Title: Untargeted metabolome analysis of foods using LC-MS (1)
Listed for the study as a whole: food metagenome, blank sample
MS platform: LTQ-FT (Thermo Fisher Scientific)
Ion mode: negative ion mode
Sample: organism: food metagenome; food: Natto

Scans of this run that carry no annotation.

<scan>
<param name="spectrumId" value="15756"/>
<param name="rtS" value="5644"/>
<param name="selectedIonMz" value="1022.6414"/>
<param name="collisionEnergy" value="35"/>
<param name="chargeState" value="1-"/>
<masses>692.550 693.700 790.360 903.580 942.629 943.569 960.618 961.620 978.626 979.613 986.644 987.651 1004.609 1005.680</masses>
<heights>13 10 5 5 5 5 38 37 38 36 12 9 100 83</heights>
</scan>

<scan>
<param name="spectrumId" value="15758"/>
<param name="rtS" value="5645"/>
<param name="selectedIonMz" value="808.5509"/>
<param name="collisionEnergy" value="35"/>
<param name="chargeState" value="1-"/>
<masses>279.263 546.424</masses>
<heights>100 15</heights>
</scan>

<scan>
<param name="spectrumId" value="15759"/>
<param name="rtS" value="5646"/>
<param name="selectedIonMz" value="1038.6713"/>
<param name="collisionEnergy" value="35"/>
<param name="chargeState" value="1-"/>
<masses>710.618 1002.633 1019.666 1020.619</masses>
<heights>6 11 30 100</heights>
</scan>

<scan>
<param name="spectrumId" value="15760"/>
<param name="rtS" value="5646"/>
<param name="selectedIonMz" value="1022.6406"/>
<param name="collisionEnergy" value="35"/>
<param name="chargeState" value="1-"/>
<masses>692.611 693.636 903.583 904.559 943.730 960.590 961.688 978.658 979.647 986.584 987.587 1004.630 1005.595</masses>
<heights>17 11 5 4 7 32 43 34 41 8 12 85 100</heights>
</scan>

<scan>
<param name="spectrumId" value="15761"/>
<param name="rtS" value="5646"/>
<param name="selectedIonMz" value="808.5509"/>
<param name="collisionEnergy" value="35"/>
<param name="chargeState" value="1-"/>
<masses>279.242 280.321 546.376</masses>
<heights>100 13 14</heights>
</scan>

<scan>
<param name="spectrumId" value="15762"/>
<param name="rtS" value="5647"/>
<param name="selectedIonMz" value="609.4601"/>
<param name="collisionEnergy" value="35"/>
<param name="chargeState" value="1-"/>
<masses>299.252 313.298 591.584</masses>
<heights>58 100 32</heights>
</scan>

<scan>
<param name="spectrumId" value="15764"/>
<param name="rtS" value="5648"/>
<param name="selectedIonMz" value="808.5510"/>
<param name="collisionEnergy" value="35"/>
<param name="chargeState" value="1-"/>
<masses>279.255 546.443</masses>
<heights>100 16</heights>
</scan>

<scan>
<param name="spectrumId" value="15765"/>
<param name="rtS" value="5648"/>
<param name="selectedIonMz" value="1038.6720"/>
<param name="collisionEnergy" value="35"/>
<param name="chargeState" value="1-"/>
<masses>339.287 710.559 1002.651 1019.755 1020.647</masses>
<heights>4 6 7 32 100</heights>
</scan>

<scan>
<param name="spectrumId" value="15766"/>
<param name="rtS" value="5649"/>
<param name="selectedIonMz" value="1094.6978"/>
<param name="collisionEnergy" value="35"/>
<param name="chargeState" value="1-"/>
<masses>339.245 340.319 452.390 453.394 682.554 683.530 684.640 906.703 907.582 925.406 1059.645 1077.603 1078.649</masses>
<heights>12 6 16 11 9 18 6 4 10 5 4 100 46</heights>
</scan>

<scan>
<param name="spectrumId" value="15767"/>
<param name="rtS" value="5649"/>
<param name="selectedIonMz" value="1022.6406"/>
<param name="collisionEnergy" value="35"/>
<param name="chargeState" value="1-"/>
<masses>452.537 692.605 693.641 903.565 942.656 960.678 961.702 978.703 979.691 986.602 987.703 1004.626 1005.653</masses>
<heights>5 16 9 4 5 37 32 36 23 11 8 100 73</heights>
</scan>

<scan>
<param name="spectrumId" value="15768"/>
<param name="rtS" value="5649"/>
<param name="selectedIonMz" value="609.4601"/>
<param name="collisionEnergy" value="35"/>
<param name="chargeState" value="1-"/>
<masses>299.294 313.298 591.506</masses>
<heights>65 100 35</heights>
</scan>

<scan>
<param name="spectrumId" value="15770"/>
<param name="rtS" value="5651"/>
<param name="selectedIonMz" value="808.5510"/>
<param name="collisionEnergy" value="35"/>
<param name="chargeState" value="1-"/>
<masses>279.299 528.357 546.459</masses>
<heights>100 4 17</heights>
</scan>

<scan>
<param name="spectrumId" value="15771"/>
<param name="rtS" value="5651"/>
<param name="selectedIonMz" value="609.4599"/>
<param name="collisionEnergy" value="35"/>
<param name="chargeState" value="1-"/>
<masses>299.261 313.370 591.515</masses>
<heights>71 100 37</heights>
</scan>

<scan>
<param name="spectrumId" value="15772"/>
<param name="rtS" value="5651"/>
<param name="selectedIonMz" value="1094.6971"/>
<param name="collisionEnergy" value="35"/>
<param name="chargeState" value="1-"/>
<masses>339.306 340.296 452.387 453.402 682.592 683.539 684.570 907.565 1077.657 1078.713</masses>
<heights>10 6 14 11 11 20 5 8 100 49</heights>
</scan>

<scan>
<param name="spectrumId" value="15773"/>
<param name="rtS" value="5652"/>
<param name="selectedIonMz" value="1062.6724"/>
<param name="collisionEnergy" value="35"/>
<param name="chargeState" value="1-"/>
<masses>452.438 720.557 776.599 794.575 1026.715 1044.617</masses>
<heights>4 18 4 4 13 100</heights>
</scan>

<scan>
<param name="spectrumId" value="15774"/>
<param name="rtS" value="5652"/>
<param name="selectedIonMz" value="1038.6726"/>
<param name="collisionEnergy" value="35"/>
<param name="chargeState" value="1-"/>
<masses>339.311 452.337 710.639 711.632 1002.618 1003.631 1020.814 1021.761</masses>
<heights>5 5 6 5 6 9 82 100</heights>
</scan>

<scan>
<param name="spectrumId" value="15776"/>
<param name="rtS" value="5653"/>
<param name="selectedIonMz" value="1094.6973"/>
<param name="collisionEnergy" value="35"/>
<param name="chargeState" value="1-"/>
<masses>339.369 452.344 682.515 906.492 924.567 1058.649 1076.596</masses>
<heights>15 21 23 9 6 5 100</heights>
</scan>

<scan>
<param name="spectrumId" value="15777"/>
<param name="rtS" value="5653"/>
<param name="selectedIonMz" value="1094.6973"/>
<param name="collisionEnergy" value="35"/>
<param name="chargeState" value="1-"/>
<masses>339.328 340.384 452.354 453.390 682.495 683.530 907.525 1059.627 1077.576 1078.702</masses>
<heights>12 5 14 9 11 19 7 4 100 33</heights>
</scan>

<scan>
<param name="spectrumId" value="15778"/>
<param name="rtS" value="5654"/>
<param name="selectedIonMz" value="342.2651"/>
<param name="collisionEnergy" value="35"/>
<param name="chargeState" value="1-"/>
<masses>280.300 294.282 312.281</masses>
<heights>8 10 100</heights>
</scan>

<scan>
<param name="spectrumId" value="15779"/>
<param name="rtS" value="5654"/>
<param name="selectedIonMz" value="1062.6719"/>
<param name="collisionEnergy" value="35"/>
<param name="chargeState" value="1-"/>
<masses>452.393 720.655 794.638 1026.652 1044.642</masses>
<heights>6 16 4 13 100</heights>
</scan>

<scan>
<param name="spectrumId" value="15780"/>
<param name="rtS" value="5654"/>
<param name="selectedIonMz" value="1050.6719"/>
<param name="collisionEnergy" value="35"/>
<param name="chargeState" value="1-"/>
<masses>708.540 709.594 710.593 1015.648 1016.697 1033.638 1034.675</masses>
<heights>5 11 8 10 10 100 85</heights>
</scan>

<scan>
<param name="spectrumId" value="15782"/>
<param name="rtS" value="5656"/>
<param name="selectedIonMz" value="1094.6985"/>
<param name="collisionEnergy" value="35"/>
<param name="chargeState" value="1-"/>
<masses>339.228 452.360 682.519 906.493 924.646 1058.613 1076.592</masses>
<heights>11 21 24 10 5 5 100</heights>
</scan>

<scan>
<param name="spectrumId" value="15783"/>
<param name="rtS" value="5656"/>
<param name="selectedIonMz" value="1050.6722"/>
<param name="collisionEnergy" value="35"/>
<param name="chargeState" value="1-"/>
<masses>452.373 708.665 1014.613 1032.056 1032.670</masses>
<heights>8 20 15 22 100</heights>
</scan>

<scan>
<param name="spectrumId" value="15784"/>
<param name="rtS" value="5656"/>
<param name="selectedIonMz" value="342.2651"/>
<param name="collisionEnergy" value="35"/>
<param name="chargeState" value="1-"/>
<masses>268.254 294.323 312.303</masses>
<heights>10 10 100</heights>
</scan>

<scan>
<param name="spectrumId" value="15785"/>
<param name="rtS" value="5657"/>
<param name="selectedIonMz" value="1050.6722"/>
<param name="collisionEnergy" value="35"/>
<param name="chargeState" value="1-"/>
<masses>709.587 710.574 808.585 1015.649 1016.751 1033.629 1034.685</masses>
<heights>7 9 4 9 8 61 100</heights>
</scan>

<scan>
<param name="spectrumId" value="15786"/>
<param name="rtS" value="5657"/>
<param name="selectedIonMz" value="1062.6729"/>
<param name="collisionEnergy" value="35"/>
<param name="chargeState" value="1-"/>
<masses>452.374 720.607 794.458 1026.603 1044.624</masses>
<heights>5 17 4 14 100</heights>
</scan>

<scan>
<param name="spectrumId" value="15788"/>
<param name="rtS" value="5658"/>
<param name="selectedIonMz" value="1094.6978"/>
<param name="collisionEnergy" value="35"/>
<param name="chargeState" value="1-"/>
<masses>339.321 452.320 682.541 906.624 924.615 1076.601</masses>
<heights>13 22 24 10 7 100</heights>
</scan>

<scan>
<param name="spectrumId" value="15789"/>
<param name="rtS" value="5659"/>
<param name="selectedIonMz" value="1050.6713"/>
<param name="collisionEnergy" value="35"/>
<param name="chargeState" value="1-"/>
<masses>339.281 452.392 708.627 1014.682 1031.980 1032.643</masses>
<heights>4 10 16 12 16 100</heights>
</scan>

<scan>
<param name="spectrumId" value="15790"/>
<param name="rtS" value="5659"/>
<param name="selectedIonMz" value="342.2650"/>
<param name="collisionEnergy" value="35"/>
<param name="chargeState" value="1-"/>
<masses>268.300 280.312 294.313 312.316</masses>
<heights>9 8 8 100</heights>
</scan>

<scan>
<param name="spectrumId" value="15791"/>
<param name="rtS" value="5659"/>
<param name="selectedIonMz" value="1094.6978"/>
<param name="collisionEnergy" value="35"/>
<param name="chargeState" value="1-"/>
<masses>339.259 452.382 453.455 512.389 682.521 683.567 906.507 907.524 924.532 1076.597 1077.639</masses>
<heights>21 25 5 4 27 11 11 6 7 100 70</heights>
</scan>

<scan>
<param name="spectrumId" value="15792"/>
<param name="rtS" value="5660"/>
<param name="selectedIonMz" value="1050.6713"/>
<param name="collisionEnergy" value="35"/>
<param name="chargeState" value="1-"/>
<masses>709.524 710.540 808.621 850.462 1016.641 1033.612 1034.638</masses>
<heights>4 9 5 4 9 34 100</heights>
</scan>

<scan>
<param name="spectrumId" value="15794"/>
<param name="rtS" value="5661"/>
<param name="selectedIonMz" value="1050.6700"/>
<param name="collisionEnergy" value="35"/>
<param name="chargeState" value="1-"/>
<masses>339.380 452.353 708.577 1014.719 1032.054 1032.679</masses>
<heights>5 7 18 15 23 100</heights>
</scan>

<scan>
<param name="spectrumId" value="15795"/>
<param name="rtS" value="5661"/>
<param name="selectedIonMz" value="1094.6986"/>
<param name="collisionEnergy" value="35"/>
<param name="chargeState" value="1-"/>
<masses>339.248 452.393 453.453 512.367 682.521 683.631 906.530 907.500 924.580 1076.642 1077.716</masses>
<heights>17 23 5 4 27 10 10 5 6 100 54</heights>
</scan>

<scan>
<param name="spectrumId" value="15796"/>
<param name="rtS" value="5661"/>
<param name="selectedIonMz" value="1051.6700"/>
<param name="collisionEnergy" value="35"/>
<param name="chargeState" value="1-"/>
<masses>339.282 452.367 708.568 709.552 1014.592 1015.600 1032.646 1033.607</masses>
<heights>6 8 16 8 11 8 100 62</heights>
</scan>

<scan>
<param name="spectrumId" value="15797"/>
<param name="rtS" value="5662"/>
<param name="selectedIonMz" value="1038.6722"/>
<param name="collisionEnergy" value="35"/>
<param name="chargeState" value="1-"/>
<masses>339.239 452.378 710.603 822.479 1002.778 1003.758 1020.691 1021.628</masses>
<heights>7 10 6 4 10 7 100 82</heights>
</scan>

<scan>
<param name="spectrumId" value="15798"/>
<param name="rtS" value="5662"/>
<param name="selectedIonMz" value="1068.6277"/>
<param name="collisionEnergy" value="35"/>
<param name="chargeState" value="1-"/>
<masses>692.605 986.657 987.675 1004.666 1005.713 1050.565 1051.662 1053.569 1054.591</masses>
<heights>6 19 14 100 75 38 28 5 5</heights>
</scan>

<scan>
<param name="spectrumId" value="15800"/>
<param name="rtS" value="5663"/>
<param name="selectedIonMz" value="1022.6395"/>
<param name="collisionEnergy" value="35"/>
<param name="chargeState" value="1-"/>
<masses>692.605 942.639 960.603 978.609 986.695 1004.517</masses>
<heights>13 5 38 32 12 100</heights>
</scan>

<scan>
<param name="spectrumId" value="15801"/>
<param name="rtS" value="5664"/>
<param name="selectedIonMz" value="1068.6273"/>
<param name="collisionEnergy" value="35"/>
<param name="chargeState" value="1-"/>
<masses>692.565 986.595 1004.662 1032.599 1050.562 1053.648</masses>
<heights>6 22 100 4 39 5</heights>
</scan>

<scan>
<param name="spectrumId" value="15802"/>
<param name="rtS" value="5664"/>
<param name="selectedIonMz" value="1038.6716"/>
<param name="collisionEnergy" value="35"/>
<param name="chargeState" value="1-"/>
<masses>339.347 452.362 453.392 710.591 711.646 1002.645 1003.652 1020.699 1021.689</masses>
<heights>6 7 4 6 4 8 10 80 100</heights>
</scan>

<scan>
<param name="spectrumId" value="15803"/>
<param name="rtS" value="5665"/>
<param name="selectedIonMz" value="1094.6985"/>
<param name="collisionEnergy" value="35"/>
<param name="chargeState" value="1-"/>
<masses>339.284 452.363 453.377 494.250 682.568 683.510 906.437 907.525 924.491 925.684 1076.582 1077.636</masses>
<heights>15 22 5 4 30 12 12 6 10 5 75 100</heights>
</scan>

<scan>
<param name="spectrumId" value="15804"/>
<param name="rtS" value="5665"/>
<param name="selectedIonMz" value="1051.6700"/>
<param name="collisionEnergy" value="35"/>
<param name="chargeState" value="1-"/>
<masses>339.314 452.349 708.544 709.615 1014.652 1015.688 1032.651 1033.696</masses>
<heights>6 8 16 7 11 13 100 92</heights>
</scan>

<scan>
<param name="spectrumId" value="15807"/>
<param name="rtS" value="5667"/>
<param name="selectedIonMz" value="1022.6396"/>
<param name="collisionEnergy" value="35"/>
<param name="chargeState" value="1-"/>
<masses>339.268 680.640 692.506 942.644 960.701 978.628 986.526 1003.844 1004.655</masses>
<heights>5 6 10 5 30 32 15 20 100</heights>
</scan>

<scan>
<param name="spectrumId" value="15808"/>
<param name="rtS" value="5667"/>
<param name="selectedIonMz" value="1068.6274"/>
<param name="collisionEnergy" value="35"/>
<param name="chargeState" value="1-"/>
<masses>692.524 986.680 1004.604 1050.106 1050.740 1053.717</masses>
<heights>6 20 100 10 32 5</heights>
</scan>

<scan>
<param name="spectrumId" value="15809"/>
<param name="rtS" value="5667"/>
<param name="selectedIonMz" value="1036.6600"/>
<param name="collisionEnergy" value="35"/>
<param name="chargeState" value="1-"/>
<masses>339.248 452.434 692.538 710.568 780.534 1000.716 1017.964 1018.634</masses>
<heights>9 13 11 8 4 17 18 100</heights>
</scan>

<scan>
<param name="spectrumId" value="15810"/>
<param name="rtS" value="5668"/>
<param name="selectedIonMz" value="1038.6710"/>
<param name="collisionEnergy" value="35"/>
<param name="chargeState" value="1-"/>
<masses>339.321 452.379 682.599 696.555 697.536 711.571 1002.868 1003.682 1020.727 1021.617</masses>
<heights>11 12 5 4 4 4 6 8 86 100</heights>
</scan>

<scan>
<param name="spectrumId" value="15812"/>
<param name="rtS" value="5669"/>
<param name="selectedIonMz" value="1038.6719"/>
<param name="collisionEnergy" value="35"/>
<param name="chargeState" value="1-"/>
<masses>339.259 452.324 682.525 696.608 710.522 1002.619 1019.742 1020.654</masses>
<heights>9 9 4 4 5 9 37 100</heights>
</scan>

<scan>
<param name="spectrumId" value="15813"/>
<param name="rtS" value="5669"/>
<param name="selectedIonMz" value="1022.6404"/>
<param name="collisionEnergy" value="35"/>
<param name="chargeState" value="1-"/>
<masses>339.237 680.631 692.577 960.630 978.689 986.022 986.677 1003.781 1004.669</masses>
<heights>5 8 7 23 24 4 15 22 100</heights>
</scan>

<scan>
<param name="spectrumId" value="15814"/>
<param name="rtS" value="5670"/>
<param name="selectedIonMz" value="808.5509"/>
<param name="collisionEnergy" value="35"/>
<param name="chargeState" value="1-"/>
<masses>279.244 546.390 547.346</masses>
<heights>100 15 4</heights>
</scan>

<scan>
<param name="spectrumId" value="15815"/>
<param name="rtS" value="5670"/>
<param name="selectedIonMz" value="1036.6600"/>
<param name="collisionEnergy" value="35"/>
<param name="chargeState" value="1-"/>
<masses>339.370 452.396 692.596 710.563 780.608 1000.676 1018.050 1018.665</masses>
<heights>8 13 10 10 7 17 25 100</heights>
</scan>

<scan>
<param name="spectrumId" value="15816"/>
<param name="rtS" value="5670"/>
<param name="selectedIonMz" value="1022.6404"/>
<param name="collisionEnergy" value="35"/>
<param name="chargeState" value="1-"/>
<masses>339.255 680.495 681.580 692.624 693.641 778.497 960.578 961.539 978.635 979.713 986.645 987.640 1004.774 1005.665</masses>
<heights>6 10 5 5 5 4 13 22 12 21 12 19 93 100</heights>
</scan>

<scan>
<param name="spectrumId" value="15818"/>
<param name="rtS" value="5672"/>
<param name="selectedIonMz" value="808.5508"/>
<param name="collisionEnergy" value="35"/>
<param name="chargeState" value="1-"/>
<masses>279.311 546.451</masses>
<heights>100 16</heights>
</scan>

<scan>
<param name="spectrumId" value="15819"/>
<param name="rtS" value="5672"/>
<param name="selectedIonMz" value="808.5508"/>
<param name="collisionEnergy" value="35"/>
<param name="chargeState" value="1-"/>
<masses>279.221 280.296 546.403 547.422</masses>
<heights>100 14 14 4</heights>
</scan>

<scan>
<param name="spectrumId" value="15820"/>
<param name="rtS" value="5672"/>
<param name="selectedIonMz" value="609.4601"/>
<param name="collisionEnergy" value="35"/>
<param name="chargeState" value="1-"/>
<masses>285.304 299.286 313.307 327.406 591.502</masses>
<heights>23 100 97 7 48</heights>
</scan>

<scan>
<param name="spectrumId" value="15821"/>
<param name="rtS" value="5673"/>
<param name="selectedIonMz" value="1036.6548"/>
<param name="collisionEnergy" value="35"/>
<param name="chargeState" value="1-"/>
<masses>339.325 452.377 692.565 710.660 780.495 798.467 1000.591 1017.896 1018.613</masses>
<heights>7 12 7 8 7 5 18 12 100</heights>
</scan>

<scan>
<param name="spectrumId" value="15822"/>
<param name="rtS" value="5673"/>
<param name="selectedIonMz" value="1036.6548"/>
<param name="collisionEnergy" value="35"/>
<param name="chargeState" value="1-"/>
<masses>339.257 452.370 682.524 850.621 1001.637 1002.720 1019.666 1020.647</masses>
<heights>8 12 6 5 5 9 37 100</heights>
</scan>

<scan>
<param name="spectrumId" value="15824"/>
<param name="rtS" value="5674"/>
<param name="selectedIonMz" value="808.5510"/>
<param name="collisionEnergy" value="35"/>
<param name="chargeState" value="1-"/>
<masses>279.250 546.454</masses>
<heights>100 11</heights>
</scan>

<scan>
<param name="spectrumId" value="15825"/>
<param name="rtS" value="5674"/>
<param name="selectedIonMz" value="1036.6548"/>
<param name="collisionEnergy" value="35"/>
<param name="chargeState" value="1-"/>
<masses>339.258 452.376 682.610 850.426 1001.564 1002.643 1019.667 1020.631</masses>
<heights>9 12 8 4 6 8 41 100</heights>
</scan>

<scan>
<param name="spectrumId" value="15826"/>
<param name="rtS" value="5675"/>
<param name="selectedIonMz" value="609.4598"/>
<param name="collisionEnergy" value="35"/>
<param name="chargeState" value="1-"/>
<masses>285.323 299.292 313.375 327.338 590.979 591.645</masses>
<heights>26 100 93 5 5 43</heights>
</scan>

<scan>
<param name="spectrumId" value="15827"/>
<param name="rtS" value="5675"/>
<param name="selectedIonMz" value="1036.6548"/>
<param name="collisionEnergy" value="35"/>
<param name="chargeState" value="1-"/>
<masses>339.338 452.333 453.448 692.606 694.643 710.595 711.638 780.507 781.606 798.497 1000.634 1001.632 1018.627 1019.632</masses>
<heights>10 15 7 7 6 8 7 10 6 7 13 17 100 90</heights>
</scan>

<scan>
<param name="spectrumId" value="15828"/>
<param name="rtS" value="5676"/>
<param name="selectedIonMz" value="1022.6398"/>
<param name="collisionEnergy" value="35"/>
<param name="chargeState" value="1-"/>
<masses>339.310 454.320 680.545 681.530 778.466 960.653 961.702 978.665 979.665 986.572 987.600 1004.603 1005.582</masses>
<heights>8 4 15 8 4 7 7 8 8 13 15 98 100</heights>
</scan>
